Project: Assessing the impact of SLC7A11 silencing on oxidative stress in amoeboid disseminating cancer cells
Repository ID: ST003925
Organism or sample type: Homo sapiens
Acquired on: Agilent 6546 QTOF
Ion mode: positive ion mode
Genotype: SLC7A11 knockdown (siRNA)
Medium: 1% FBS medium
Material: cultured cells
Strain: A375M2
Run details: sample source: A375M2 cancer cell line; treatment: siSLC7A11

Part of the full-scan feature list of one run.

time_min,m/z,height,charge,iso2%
16.44,105.953,6.9e3,-,-
16.44,323.267,6.4e3,-,-
16.44,228.267,5.7e3,-,-
16.46,277.178,1.8e4,1,-
16.46,339.152,1.8e4,1,-
16.46,262.142,8.6e3,-,-
16.46,440.859,5.8e3,-,-
16.46,333.134,5.8e3,-,-
16.46,1067.783,5.4e3,-,-
16.47,342.371,1.6e4,-,-
16.47,107.085,7.3e3,-,-
16.47,555.376,7.1e3,-,-
16.47,313.319,6.8e3,-,-
16.49,244.262,6.8e3,-,-
16.51,648.223,1.3e4,1,-
16.54,409.144,8.7e3,1,-
16.56,301.253,9.4e3,1,-
16.61,316.318,6.2e3,-,-
16.62,504.374,1.2e4,1,-
16.62,282.277,5.8e3,-,-
16.64,482.392,2.4e4,1,-
16.66,300.287,2.5e4,1,-
16.66,327.119,6.2e3,-,-
16.67,342.371,2.1e4,1,-
16.67,554.369,1.9e4,-,-
16.67,489.300,1.0e4,1,-
16.69,769.298,1.2e4,1,-
16.72,340.353,2.8e4,-,-
16.74,270.277,1.5e4,1,-
16.74,114.090,1.0e4,-,-
16.74,447.122,8.2e3,1,-
16.74,226.251,6.7e3,-,-
16.74,429.076,6.4e3,-,-
16.74,268.272,6.4e3,-,-
16.74,555.391,5.5e3,-,-
16.74,273.222,5.5e3,-,-
16.76,372.118,2.3e4,1,-
16.77,299.181,1.1e4,-,-
16.77,348.323,6.3e3,-,-
16.79,464.381,7.6e3,1,-
16.79,628.197,5.8e3,-,-
16.81,532.435,5.5e3,-,-
16.82,429.237,2.6e4,1,-
16.82,927.666,2.4e4,1,31
16.82,569.360,1.2e4,1,-
16.82,555.366,1.1e4,1,-
16.82,525.371,8.0e3,1,-
16.82,519.253,6.4e3,-,-
16.82,341.357,6.3e3,-,-
16.82,267.278,5.9e3,-,-
16.84,803.538,1.5e4,1,17
16.84,316.319,1.4e4,-,-
16.84,1051.792,1.3e4,1,33
16.84,369.345,1.2e4,-,-
16.84,383.180,6.3e3,-,-
16.86,282.277,1.3e4,1,-
16.86,445.180,7.9e3,1,-
16.87,419.156,2.2e4,-,-
16.87,546.349,1.8e4,-,-
16.87,349.135,6.9e3,-,-
16.87,516.282,6.6e3,-,-
16.89,237.110,2.3e4,1,-
16.89,209.115,2.0e4,1,-
16.89,228.267,9.6e3,-,-
16.89,293.068,6.7e3,-,-
16.91,524.367,2.2e4,-,-
16.91,232.110,9.0e3,-,-
16.91,293.172,5.6e3,-,-
16.92,339.553,2.6e4,2,-
16.92,339.600,1.2e4,2,-
16.92,339.859,7.1e3,3,-
16.92,339.817,6.9e3,-,-
16.92,547.352,6.2e3,-,-
16.94,290.282,1.7e4,1,-
16.94,339.621,1.4e4,2,-
16.94,339.591,8.8e3,3,-
16.94,339.712,8.3e3,3,-
16.94,470.355,6.9e3,-,-
16.94,343.374,6.8e3,-,-
16.94,339.788,6.4e3,3,-
16.94,339.940,5.9e3,-,-
16.96,280.298,2.8e4,1,-
16.96,308.292,2.5e4,1,-
16.96,713.638,2.2e4,1,47
16.96,342.370,1.3e4,-,-
16.96,224.235,8.5e3,-,-
16.96,340.604,6.0e3,2,-
16.96,340.036,5.9e3,-,-
16.96,339.988,5.7e3,-,-
16.97,268.262,2.6e4,1,-
16.97,515.279,2.2e4,-,-
16.97,256.262,1.5e4,1,-
16.97,361.317,1.2e4,1,-
16.97,339.802,8.7e3,-,-
16.97,252.267,8.6e3,-,-
16.97,268.298,8.3e3,-,-
16.97,339.782,8.2e3,2,-
16.97,310.308,8.1e3,-,-
16.97,339.755,6.8e3,3,-
16.97,339.766,6.8e3,3,-
16.97,339.963,6.8e3,-,-
16.97,339.984,6.7e3,-,-
16.97,339.900,6.5e3,-,-
16.97,127.122,6.0e3,-,-
16.97,339.851,5.9e3,-,-
16.97,340.079,5.7e3,-,-
16.97,340.581,5.5e3,-,-
16.99,339.576,1.7e4,3,-
16.99,339.643,1.3e4,2,-
16.99,339.733,1.1e4,1,-
16.99,339.687,1.1e4,1,-
16.99,339.664,9.9e3,-,-
16.99,340.031,6.4e3,-,-
17.02,369.185,9.3e3,-,-
17.06,466.397,2.5e4,1,-
17.07,371.324,1.2e4,1,-
17.07,365.310,1.1e4,-,-
17.07,587.299,8.7e3,1,-
17.07,277.176,6.2e3,-,-
17.07,343.329,6.0e3,-,-
17.09,449.146,1.8e4,1,-
17.09,490.358,9.7e3,-,-
17.09,372.308,7.0e3,-,-
17.12,515.353,7.9e3,-,-
17.16,513.263,1.3e4,1,-
17.16,490.287,5.4e3,1,-
17.17,456.196,9.9e3,1,-
17.17,380.253,8.6e3,-,-
17.17,522.255,6.7e3,-,-
17.17,264.267,5.8e3,-,-
17.17,919.473,5.6e3,1,-
17.19,258.277,2.2e4,1,-
17.19,402.235,7.4e3,1,-
17.19,500.273,6.6e3,-,-
17.19,898.316,5.8e3,1,-
17.21,319.056,1.9e4,-,-
17.21,287.084,1.3e4,1,15
17.21,311.304,8.6e3,1,-
17.21,462.841,5.4e3,-,-
17.22,242.915,1.2e4,-,-
17.22,944.655,5.9e3,1,-
17.24,426.366,1.4e4,1,-
17.26,103.955,1.3e4,-,-
17.26,315.155,7.4e3,-,-
17.26,423.194,6.6e3,-,-
17.27,507.195,1.5e4,1,-
17.27,448.348,7.6e3,-,-
17.27,467.187,5.6e3,-,-
17.29,256.298,1.1e4,1,-
17.29,412.351,9.2e3,-,-
17.31,951.593,1.7e4,1,32
17.31,415.209,9.8e3,1,-
17.31,264.897,9.3e3,-,-
17.31,867.366,5.6e3,1,-
17.31,944.644,5.4e3,-,-
17.34,293.293,6.8e3,-,-
17.36,339.298,6.9e3,-,-
17.38,359.144,1.8e4,1,-
17.38,617.245,1.6e4,1,-
17.38,391.327,1.3e4,1,-
17.38,475.321,1.1e4,-,-
17.38,305.170,9.1e3,-,-
17.39,217.103,7.9e3,-,-
17.39,824.606,7.5e3,1,-
17.41,327.175,1.1e4,-,-
17.41,555.382,1.0e4,-,-
17.41,415.299,5.5e3,-,-
17.43,329.133,2.0e4,1,-
17.44,410.343,7.3e3,-,-
17.46,409.339,1.3e4,-,-
17.46,256.298,9.6e3,-,-
17.46,251.124,7.9e3,-,-
17.46,410.371,5.4e3,-,-
17.48,393.149,1.3e4,1,-
17.48,113.059,1.0e4,-,-
17.49,433.340,2.2e4,1,-
17.49,107.085,2.0e4,-,-
17.49,181.121,1.2e4,-,-
17.49,1067.791,8.1e3,-,-
17.49,339.152,7.5e3,-,-
17.49,195.101,7.0e3,-,-
17.49,329.228,5.5e3,-,-
17.49,345.181,5.4e3,-,-
17.51,241.142,2.5e4,1,-
17.51,331.166,2.0e4,1,-
17.51,269.136,1.9e4,1,-
17.51,135.079,1.5e4,1,-
17.51,209.116,1.4e4,-,-
17.51,163.074,1.3e4,-,-
17.51,367.164,6.5e3,-,-
17.51,713.416,6.5e3,-,-
17.51,547.343,6.4e3,-,-
17.51,167.105,5.6e3,-,-
17.51,329.227,5.5e3,1,-
17.53,453.170,1.7e4,1,-
17.53,359.144,8.8e3,-,-
17.53,443.333,6.4e3,-,-
17.54,490.287,2.2e4,1,-
17.54,468.305,2.2e4,1,-
17.54,104.106,1.6e4,-,-
17.54,504.339,1.1e4,1,-
17.56,645.294,9.2e3,-,-
17.56,529.353,8.5e3,1,-
17.56,429.185,8.0e3,-,-
17.56,340.374,5.9e3,-,-
17.58,417.141,2.2e4,1,-
17.58,337.319,7.2e3,-,-
17.58,325.094,6.2e3,-,-
17.58,425.153,6.1e3,1,-
17.59,963.498,1.4e4,1,26
17.59,524.294,6.1e3,1,-
17.61,482.358,1.2e4,-,-
17.61,305.282,1.1e4,1,-
17.61,493.244,9.7e3,2,-
17.61,351.175,9.0e3,-,-
17.61,335.216,7.8e3,-,-
17.63,353.349,1.2e4,1,-
17.63,194.116,1.1e4,-,-
17.64,623.312,1.2e4,-,-
17.64,343.149,8.1e3,1,-
17.64,471.230,7.7e3,2,-
17.64,546.276,7.3e3,-,-
17.64,713.420,6.7e3,1,-
17.66,285.092,7.8e3,-,-
17.66,495.215,7.5e3,-,-
17.68,307.074,1.1e4,1,-
17.68,821.475,5.9e3,-,-
17.68,464.382,5.4e3,-,-
17.69,449.146,1.3e4,-,-
17.69,235.131,1.2e4,-,-
17.69,427.170,1.0e4,1,-
17.69,391.327,5.5e3,-,-
17.71,789.420,2.1e4,1,16
17.71,318.313,1.8e4,-,-
17.71,647.387,1.8e4,1,13
17.71,913.548,1.3e4,1,28
17.71,771.514,1.1e4,1,-
17.71,377.164,8.5e3,-,-
17.71,273.087,7.2e3,-,-
17.71,415.120,6.9e3,-,-
17.71,556.367,6.3e3,-,-
17.73,317.104,7.2e3,-,-
17.74,281.293,2.0e4,1,-
17.74,371.144,9.4e3,-,-
17.74,355.300,5.8e3,-,-
17.74,357.182,5.8e3,-,-
17.76,555.366,1.9e4,-,-
17.76,280.298,8.3e3,-,-
17.76,570.362,8.3e3,1,-
17.76,379.164,6.1e3,-,-
17.78,451.191,2.0e4,1,-
17.78,307.222,7.3e3,-,-
17.78,516.301,5.7e3,-,-
17.79,249.108,1.5e4,-,-
17.79,299.100,7.0e3,-,-
17.79,595.281,6.6e3,1,-
17.81,357.165,6.0e3,-,-
17.83,539.206,1.8e4,1,-
17.83,555.386,1.4e4,-,-
17.83,342.371,1.4e4,1,-
17.83,423.196,1.2e4,1,-
17.83,808.577,6.4e3,-,-
17.83,288.251,5.6e3,-,-
17.83,700.507,5.4e3,1,-
17.84,943.656,2.2e4,-,-
17.84,315.155,1.4e4,1,-
17.84,310.233,1.4e4,1,-
17.84,569.377,5.8e3,1,-
17.88,407.165,2.2e4,1,-
17.88,682.350,8.6e3,1,-
17.88,417.279,8.0e3,-,-
17.91,373.253,6.7e3,-,-
17.93,329.227,8.1e3,-,-
17.93,285.202,7.8e3,-,-
17.93,363.139,6.2e3,-,-
17.94,820.515,1.9e4,-,-
17.94,945.675,5.6e3,-,-
17.94,413.240,5.5e3,-,-
17.96,583.268,1.0e4,-,-
17.96,609.331,6.0e3,-,-
17.98,945.659,6.2e3,-,-
17.99,337.233,9.1e3,1,-
17.99,507.216,7.0e3,1,-
17.99,556.366,6.3e3,1,-
17.99,369.258,5.7e3,-,-
18.01,493.164,8.5e3,-,-
18.03,493.243,9.3e3,2,-
18.03,457.151,9.1e3,-,-
18.03,821.515,8.0e3,-,-
18.03,435.354,6.7e3,-,-
18.03,434.228,6.0e3,-,-
18.04,963.498,2.6e4,1,20
18.04,397.138,5.4e3,-,-
18.06,550.251,2.1e4,1,-
18.06,528.269,1.6e4,1,-
18.06,387.251,6.1e3,-,-
18.06,176.971,6.0e3,-,-
18.06,300.287,5.7e3,-,-
18.06,475.233,5.6e3,1,-
18.08,572.232,7.2e3,-,-
18.09,539.243,2.6e4,1,9
18.09,381.258,1.2e4,-,-
18.09,385.340,9.6e3,1,-
18.09,425.285,6.7e3,1,-
18.09,935.444,6.3e3,-,-
18.09,643.278,5.9e3,1,-
18.09,249.181,5.8e3,-,-
18.09,556.390,5.5e3,-,-
18.11,415.300,6.8e3,-,-
18.11,471.233,5.9e3,-,-
18.13,520.248,1.3e4,1,-
18.13,621.297,8.2e3,1,-
18.13,268.298,7.8e3,-,-
18.13,448.251,7.6e3,1,-
18.13,469.180,7.4e3,1,-
18.13,517.406,5.6e3,-,-
18.14,548.271,2.7e4,1,10
18.14,526.289,2.6e4,1,-
18.14,431.238,1.8e4,1,-
18.14,451.169,1.4e4,1,-
18.14,570.253,1.1e4,1,-
18.14,385.271,9.5e3,1,-
18.14,572.328,8.2e3,1,-
18.14,413.214,7.3e3,1,-
18.14,478.318,7.1e3,-,-
18.14,550.346,6.3e3,-,-
18.16,494.320,1.6e4,1,-
18.18,516.302,1.8e4,1,-
18.18,555.391,1.4e4,-,-
18.18,312.360,1.2e4,1,-
18.18,580.338,7.4e3,-,-
18.19,303.154,8.8e3,-,-
18.19,357.143,6.2e3,-,-
18.21,773.396,7.5e3,1,-
18.21,365.112,6.6e3,-,-
18.23,879.513,7.3e3,1,-
18.23,333.311,6.6e3,-,-
18.24,601.249,2.5e4,1,-
18.24,283.261,1.1e4,-,-
18.26,422.259,1.2e4,-,-
18.26,241.176,6.0e3,-,-
18.26,427.386,5.7e3,-,-
18.28,546.254,2.5e4,1,-
18.28,337.102,1.7e4,1,-
18.28,361.271,1.6e4,1,-
18.28,523.211,1.2e4,1,-
18.28,853.510,8.2e3,1,-
18.28,453.371,6.0e3,-,-
18.28,340.354,5.9e3,-,-
18.29,167.069,2.6e4,1,-
18.29,121.027,2.0e4,-,-
18.29,400.339,1.2e4,1,-
18.29,839.282,8.2e3,1,-
18.29,119.085,8.1e3,-,-
18.29,484.371,7.5e3,-,-
18.29,510.351,5.9e3,-,-
18.29,614.239,5.4e3,1,-
18.31,323.157,2.2e4,1,-
18.31,337.160,1.5e4,-,-
18.33,482.254,8.2e3,1,-
18.33,590.317,7.4e3,1,-
18.33,568.335,6.6e3,-,-
18.33,483.194,5.4e3,-,-
18.34,599.234,9.3e3,1,-
18.34,408.290,7.8e3,-,-
18.34,533.362,7.5e3,-,-
18.36,357.182,6.6e3,-,-
18.38,282.277,2.8e4,1,-
18.38,436.339,1.5e4,-,-
18.38,407.165,1.3e4,1,-
18.38,221.115,7.4e3,-,-
18.38,673.206,7.3e3,-,-
18.39,381.144,8.7e3,-,-
18.39,189.014,7.7e3,-,-
18.43,339.175,2.2e4,1,-
18.43,416.272,1.6e4,-,-
18.43,389.169,8.4e3,-,-
18.43,456.318,5.8e3,1,-
18.44,150.025,2.4e4,-,-
18.44,428.370,1.6e4,-,-
18.44,372.363,1.2e4,-,-
18.44,365.191,8.8e3,-,-
18.44,437.342,5.8e3,-,-
18.46,426.354,6.3e3,-,-
18.46,821.516,5.5e3,-,-
18.48,653.358,1.4e4,1,-
18.48,372.345,1.2e4,1,-
18.48,544.335,1.1e4,1,-
18.48,433.337,8.3e3,-,-
18.48,539.242,7.8e3,1,-
18.48,434.337,7.4e3,1,-
18.48,121.038,7.0e3,-,-
18.49,481.251,2.4e4,-,-
18.49,302.142,1.2e4,-,-
18.49,566.318,1.1e4,1,-
18.49,927.725,9.4e3,-,-
18.49,895.581,7.0e3,1,-
18.49,286.879,6.8e3,-,-
18.49,397.137,5.8e3,-,-
18.51,381.179,2.8e4,1,9
